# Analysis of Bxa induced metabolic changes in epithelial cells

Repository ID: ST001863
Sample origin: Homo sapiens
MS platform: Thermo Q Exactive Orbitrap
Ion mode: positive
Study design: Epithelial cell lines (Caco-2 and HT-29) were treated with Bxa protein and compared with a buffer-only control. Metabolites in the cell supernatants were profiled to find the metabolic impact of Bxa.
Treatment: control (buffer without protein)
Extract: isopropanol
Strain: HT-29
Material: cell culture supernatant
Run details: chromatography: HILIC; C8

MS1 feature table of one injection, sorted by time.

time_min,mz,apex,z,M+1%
2.15,262.144,2.4e4,-,-
2.18,203.081,1.2e5,-,-
2.18,195.076,3.2e4,-,-
2.18,244.118,3.0e4,-,-
2.18,120.044,2.1e4,-,-
2.19,275.049,2.6e4,-,-
2.22,235.133,2.9e4,1,19
2.22,408.369,1.9e4,1,41
2.23,158.154,2.1e4,-,-
2.23,363.311,1.9e4,-,-
2.23,380.337,5.9e4,1,21
2.23,394.353,5.3e4,1,23
2.24,399.251,1.1e5,1,22
2.24,235.118,4.5e4,-,-
2.24,335.106,4.3e4,1,21
2.24,246.134,3.2e4,-,-
2.24,669.205,2.9e4,-,-
2.24,458.348,2.5e4,-,-
2.24,217.107,8.2e4,1,11
2.24,345.202,4.3e4,1,19
2.24,409.180,3.6e4,1,27
2.24,444.332,2.9e4,-,-
2.24,584.243,2.0e4,-,-
2.25,258.207,6.3e4,-,-
2.25,193.159,5.4e4,-,-
2.25,256.227,5.4e4,-,-
2.25,263.121,4.1e4,-,-
2.25,254.212,2.6e4,-,-
2.25,184.170,2.4e4,-,-
2.25,315.134,2.2e4,-,-
2.25,136.076,2.2e4,-,-
2.26,242.212,1.7e5,1,14
2.26,452.395,7.4e4,1,30
2.26,211.169,6.4e4,-,-
2.26,273.254,4.9e4,-,-
2.26,128.107,3.4e4,-,-
2.26,175.148,3.2e4,-,-
2.26,272.222,3.1e4,-,-
2.26,383.095,3.1e4,-,-
2.26,573.238,2.2e4,-,-
2.26,532.932,2.1e4,-,-
2.26,173.081,2.1e4,-,-
2.26,303.217,2.1e4,-,-
2.26,250.178,2.1e4,-,-
2.26,240.196,2.0e4,-,-
2.26,466.411,1.9e4,-,-
2.26,353.117,1.9e5,1,17
2.26,214.180,1.1e5,-,-
2.26,289.249,7.9e4,1,20
2.26,550.162,4.8e4,1,23
2.26,495.992,3.4e4,1,27
2.26,272.259,3.2e4,-,-
2.26,266.173,3.2e4,-,-
2.26,576.536,2.7e4,1,37
2.26,393.202,2.2e4,1,32
2.26,130.065,2.1e4,-,-
2.27,230.175,7.6e4,1,13
2.27,731.102,5.4e4,1,50
2.27,301.119,4.4e4,-,-
2.27,393.020,4.2e4,1,23
2.27,400.122,2.6e4,-,-
2.27,231.072,1.4e5,1,7
2.27,212.165,1.2e5,1,14
2.27,207.159,1.1e5,1,10
2.27,188.067,9.0e4,1,17
2.27,343.188,6.3e4,-,-
2.27,280.118,4.9e4,-,-
2.27,279.094,4.7e4,1,22
2.27,156.040,4.3e4,-,-
2.27,200.165,3.9e4,-,-
2.27,218.154,3.0e4,-,-
2.27,199.046,2.8e4,-,-
2.28,424.364,1.4e5,1,23
2.28,548.504,9.3e4,1,42
2.28,206.081,2.1e4,-,-
2.28,285.133,6.2e4,1,17
2.28,159.065,3.5e4,-,-
2.28,753.084,2.5e4,1,56
2.28,232.118,2.1e4,-,-
2.28,186.149,1.9e4,-,-
2.29,118.065,8.4e4,-,-
2.30,198.149,3.7e4,-,-
2.30,252.087,2.8e4,-,-
2.32,196.060,2.8e4,-,-
2.32,502.374,2.6e4,1,31
2.32,323.106,5.0e4,-,-
2.33,399.028,4.2e4,-,-
2.33,296.128,2.3e4,-,-
2.33,172.043,2.2e4,-,-
2.34,172.133,2.4e4,-,-
2.34,488.359,1.9e4,-,-
2.35,278.102,2.0e4,-,-
2.36,287.114,2.8e4,-,-
2.38,196.170,2.0e5,-,-
2.38,355.076,2.5e4,-,-
2.39,238.120,2.0e4,-,-
2.40,239.139,7.7e4,1,10
2.40,387.155,2.8e4,1,28
2.40,216.063,2.2e4,-,-
2.40,266.102,2.0e4,-,-
2.40,91.054,1.8e5,1,6
2.40,273.169,5.8e4,1,16
2.42,120.081,2.4e4,-,-
2.47,194.076,2.6e4,-,-
2.47,416.228,3.0e4,-,-
2.49,643.226,5.4e4,1,33
2.49,251.185,4.2e4,-,-
2.49,289.080,2.6e4,-,-
2.50,355.077,2.6e4,1,22
2.50,233.092,2.0e4,-,-
2.50,680.481,4.9e4,1,47
2.50,306.191,2.1e4,-,-
2.51,663.454,5.3e4,1,50
2.51,468.390,6.5e4,1,25
2.51,357.088,2.4e4,-,-
2.54,355.053,2.5e4,-,-
2.54,176.071,1.6e5,1,11
2.54,130.050,4.2e4,-,-
2.54,247.108,3.8e4,-,-
2.55,380.164,8.6e4,1,19
2.56,193.143,6.6e4,1,11
2.56,210.076,2.1e4,-,-
2.56,120.044,1.3e5,1,6
2.57,355.052,2.7e4,1,22
2.60,151.006,5.2e4,-,-
2.60,295.048,4.1e4,-,-
2.60,355.077,2.4e4,1,19
2.62,223.027,4.7e4,-,-
2.63,200.092,8.0e4,-,-
2.63,144.048,3.8e4,-,-
2.63,546.401,2.2e4,-,-
2.64,218.102,3.1e4,-,-
2.65,309.227,1.9e4,-,-
2.65,365.551,2.2e4,-,-
2.66,220.111,3.0e4,-,-
2.67,142.123,2.4e4,-,-
2.67,660.064,2.6e4,-,-
2.68,202.086,6.7e4,1,13
2.69,485.194,4.9e4,-,-
2.69,309.127,4.3e4,-,-
2.70,127.050,2.7e4,-,-
2.71,259.189,7.6e4,1,15
2.73,220.111,5.4e4,-,-
2.75,192.052,8.0e4,-,-
2.75,237.170,2.1e4,-,-
2.78,307.111,6.0e4,-,-
2.78,220.123,5.9e4,1,12
2.78,220.111,6.4e4,-,-
2.79,484.191,1.8e5,-,-
2.79,325.122,1.3e5,-,-
2.79,363.194,1.2e5,-,-
2.79,318.141,2.8e4,-,-
2.79,362.197,2.6e4,1,19
2.80,222.124,2.5e4,-,-
2.80,150.058,1.9e4,-,-
2.81,245.118,5.3e4,-,-
2.81,326.125,2.0e4,-,-
2.83,192.052,1.0e5,-,-
2.83,221.115,3.6e4,-,-
2.83,228.104,2.5e4,-,-
2.84,184.097,8.9e4,1,11
2.86,179.041,1.7e5,-,-
2.86,177.043,1.6e5,-,-
2.87,324.092,1.3e5,-,-
2.87,184.097,1.1e5,-,-
2.87,90.055,9.9e4,-,-
2.87,221.116,3.6e4,-,-
2.87,340.118,3.5e4,1,15
2.87,447.215,1.4e5,1,22
2.87,446.219,3.7e4,-,-
2.87,469.197,1.9e4,-,-
2.87,551.189,1.9e4,-,-
2.88,179.041,1.7e5,-,-
2.89,323.096,3.6e4,-,-
2.91,220.131,1.9e4,-,-
2.93,318.141,2.9e4,-,-
2.94,220.113,4.6e4,-,-
2.95,179.128,3.1e4,-,-
2.97,192.052,9.8e4,-,-
2.98,97.040,1.9e4,-,-
3.01,422.110,2.4e4,-,-
3.02,113.034,2.0e4,-,-
3.05,418.554,2.6e4,-,-
3.05,208.064,2.0e4,-,-
3.06,321.091,2.4e4,-,-
3.06,238.107,1.9e4,-,-
3.07,419.552,2.4e4,-,-
3.08,196.170,1.9e5,-,-
3.08,471.557,1.9e4,-,-
3.10,195.088,2.1e4,-,-
3.10,192.052,8.8e4,-,-
3.10,417.555,1.9e4,-,-
3.12,128.071,4.2e4,-,-
3.13,392.052,2.2e4,-,-
3.16,223.154,4.5e4,-,-
3.17,203.081,1.1e5,1,10
3.17,266.104,7.5e4,-,-
3.17,265.108,2.0e4,-,-
3.18,285.098,2.0e4,-,-
3.21,611.055,1.9e4,-,-
3.23,192.052,9.8e4,-,-
3.24,203.081,1.1e5,-,-
3.25,160.076,1.2e5,-,-
3.27,192.052,1.1e5,-,-
3.28,115.095,1.5e5,-,-
3.30,196.170,2.0e5,-,-
3.30,165.112,3.5e4,-,-
3.31,190.957,2.2e4,-,-
3.32,124.087,1.1e5,1,6
3.32,147.931,3.9e4,-,-
3.33,137.046,1.1e5,-,-
3.33,176.078,4.4e4,-,-
3.33,149.931,3.3e4,-,-
3.33,188.958,2.3e4,-,-
3.35,124.087,1.2e5,-,-
3.38,184.986,1.9e4,-,-
3.40,159.051,1.3e5,1,6
3.40,116.045,3.5e4,-,-
3.41,250.988,1.3e5,-,-
3.41,192.052,1.3e5,-,-
3.42,211.071,3.7e4,-,-
3.45,247.093,4.3e4,-,-
3.45,115.050,3.1e4,-,-
3.45,209.153,2.0e4,-,-
3.47,366.549,2.4e4,-,-
3.49,196.170,1.8e5,-,-
3.49,335.106,4.0e4,-,-
3.51,177.044,2.0e5,-,-
3.51,137.046,2.0e5,-,-
3.51,268.101,2.2e4,-,-
3.51,158.081,2.0e4,-,-
3.52,211.189,1.2e5,-,-
3.53,153.041,1.4e5,-,-
3.53,208.099,4.3e4,-,-
3.53,252.081,2.9e4,-,-
3.53,308.132,2.8e4,-,-
3.54,123.052,5.4e4,-,-
3.55,80.049,4.8e4,-,-
3.55,123.052,4.1e4,-,-
3.56,125.062,2.2e4,-,-
3.57,192.052,1.2e5,-,-
3.60,285.083,6.0e4,-,-
3.61,548.504,4.5e4,-,-
3.61,314.088,2.7e4,-,-
3.62,192.052,1.1e5,-,-
3.62,124.052,8.7e4,1,7
3.65,153.041,1.5e5,-,-
3.69,173.078,6.6e4,-,-
3.75,209.138,3.5e4,-,-
3.75,296.115,8.5e4,1,11
3.77,192.052,1.1e5,-,-
3.79,196.170,1.7e5,-,-
3.79,295.119,2.1e4,-,-
3.80,168.123,5.6e4,-,-
3.80,313.105,4.1e4,1,17
3.80,173.078,6.9e4,-,-
3.81,133.086,2.0e4,-,-
3.83,168.123,5.0e4,-,-
3.85,89.060,4.4e4,-,-
3.87,687.216,1.5e5,1,35
3.87,669.205,2.1e4,1,49
3.87,196.170,1.7e5,-,-
3.90,192.052,9.5e4,-,-
3.90,482.406,1.1e5,1,31
3.91,166.097,2.2e4,-,-
3.92,450.322,6.1e4,1,28
3.92,121.040,4.6e4,-,-
3.92,139.050,4.4e4,-,-
3.94,418.554,3.8e4,-,-
3.94,146.060,3.2e4,-,-
3.94,433.315,2.4e4,-,-
3.95,545.207,2.5e4,-,-
3.95,530.187,3.1e4,-,-
3.96,472.556,3.1e4,-,-
3.97,658.067,5.1e4,-,-
3.98,196.170,1.7e5,-,-
3.98,432.311,7.5e4,-,-
3.98,605.064,7.4e4,-,-
3.98,656.070,2.7e4,-,-
3.98,496.421,3.9e4,-,-
3.99,609.058,4.4e4,-,-
3.99,192.052,8.3e4,-,-
3.99,414.301,4.7e4,1,31
4.00,529.184,1.8e5,-,-
4.00,420.551,3.1e4,-,-
4.00,530.176,2.6e4,-,-
4.01,395.048,8.5e4,-,-
4.02,397.045,2.8e4,-,-
4.03,355.113,1.9e4,-,-
4.03,544.175,5.6e4,1,35
4.04,606.063,3.2e4,-,-
4.05,369.112,4.3e4,-,-
4.06,158.081,6.5e4,-,-
4.06,419.553,4.3e4,-,-
4.06,155.045,2.2e4,-,-
4.07,209.056,9.3e4,-,-
4.07,196.170,1.7e5,-,-
4.08,302.071,7.5e4,-,-
4.08,662.061,3.9e4,-,-
4.08,179.045,2.0e4,-,-
4.08,192.052,6.9e4,-,-
4.10,512.416,6.1e4,-,-
4.11,196.170,1.6e5,-,-
4.11,607.061,7.9e4,-,-
4.11,660.064,5.5e4,-,-
4.11,540.448,4.5e4,-,-
4.11,723.053,2.1e4,-,-
4.11,664.058,1.9e4,-,-
4.11,501.055,1.4e5,-,-
4.11,79.452,1.9e4,-,-
4.12,217.105,5.0e4,-,-
4.13,386.147,4.9e4,1,16
4.13,603.067,4.1e4,-,-
4.14,526.432,1.1e5,1,34
4.14,417.556,2.7e4,-,-
4.14,513.420,2.0e4,-,-
4.15,169.036,1.4e5,-,-
4.15,470.559,1.9e4,-,-
4.16,393.051,1.7e5,-,-
4.16,707.076,1.3e5,-,-
4.16,555.056,9.9e4,-,-
4.16,79.229,3.4e4,-,-
4.16,79.008,2.9e4,-,-
4.17,389.057,7.0e4,-,-
4.18,608.060,2.7e4,-,-
4.19,289.101,3.4e4,1,14
4.19,196.170,1.5e5,-,-
4.19,380.164,4.0e4,1,19
4.19,394.049,2.1e4,-,-
4.20,349.086,4.0e4,1,17
4.20,114.037,3.5e4,-,-
4.20,357.088,1.9e4,-,-
4.22,169.036,1.7e5,-,-
4.22,570.458,9.1e4,1,34
4.22,328.141,1.9e4,-,-
4.23,584.474,3.3e4,-,-
4.23,473.554,2.7e4,-,-
4.24,550.064,9.9e4,-,-
4.24,503.052,7.3e4,-,-
4.24,471.557,2.7e4,-,-
4.24,196.170,1.6e5,-,-
4.24,556.442,6.0e4,1,32
4.25,444.057,1.9e5,-,-
4.25,289.041,1.1e5,-,-
4.25,716.062,8.6e4,-,-
4.25,721.056,8.0e4,-,-
4.25,447.053,4.3e4,-,-
4.25,505.049,2.3e4,-,-
4.26,448.051,1.3e5,1,10
4.26,392.052,3.0e4,-,-
4.26,123.055,1.1e5,-,-
4.27,556.055,6.8e4,-,-
4.27,79.451,2.6e4,-,-
4.27,499.058,1.9e5,-,-
4.27,391.054,1.7e5,-,-
4.27,497.061,1.5e5,-,-
4.27,442.060,6.6e4,-,-
4.27,366.549,4.6e4,-,-
4.28,554.058,1.7e5,-,-
4.28,365.551,5.3e4,-,-
4.28,549.065,2.7e4,-,-
4.28,79.230,2.5e4,-,-
4.28,79.008,2.1e4,-,-
4.28,288.299,2.1e4,-,-
4.28,551.062,1.3e5,-,-
4.28,130.159,6.2e4,-,-
4.28,344.042,5.8e4,-,-
4.28,495.063,5.1e4,-,-
4.28,364.552,4.6e4,-,-
4.28,153.041,4.3e4,-,-
4.28,353.048,3.3e4,-,-
4.28,88.064,3.0e4,-,-
4.28,604.066,2.0e4,-,-
4.29,718.059,3.7e4,-,-
4.29,557.053,2.6e4,-,-
4.29,628.500,2.3e4,-,-
4.30,553.059,1.8e5,-,-
4.30,363.554,2.8e4,-,-
4.30,169.036,1.7e5,1,7
4.30,614.484,6.6e4,1,39
4.30,644.495,3.5e4,-,-
4.31,285.083,4.0e4,-,-
4.31,296.135,3.6e4,-,-
4.32,100.076,5.1e4,-,-
4.33,71.037,2.9e4,-,-
4.33,288.280,2.0e4,-,-
4.33,600.469,4.1e4,-,-
4.33,203.931,2.4e4,-,-
4.34,529.184,1.8e5,-,-
4.34,687.216,3.9e4,1,39
4.34,445.056,4.5e4,-,-
4.35,288.299,2.2e4,-,-
4.35,530.176,2.1e4,1,36
4.35,353.117,5.4e4,1,22
4.35,530.187,2.3e4,-,-
4.35,288.280,2.1e4,-,-
4.37,544.175,2.7e4,-,-
4.37,339.049,9.3e4,-,-
4.37,310.550,2.0e4,-,-
4.38,232.044,9.3e4,-,-
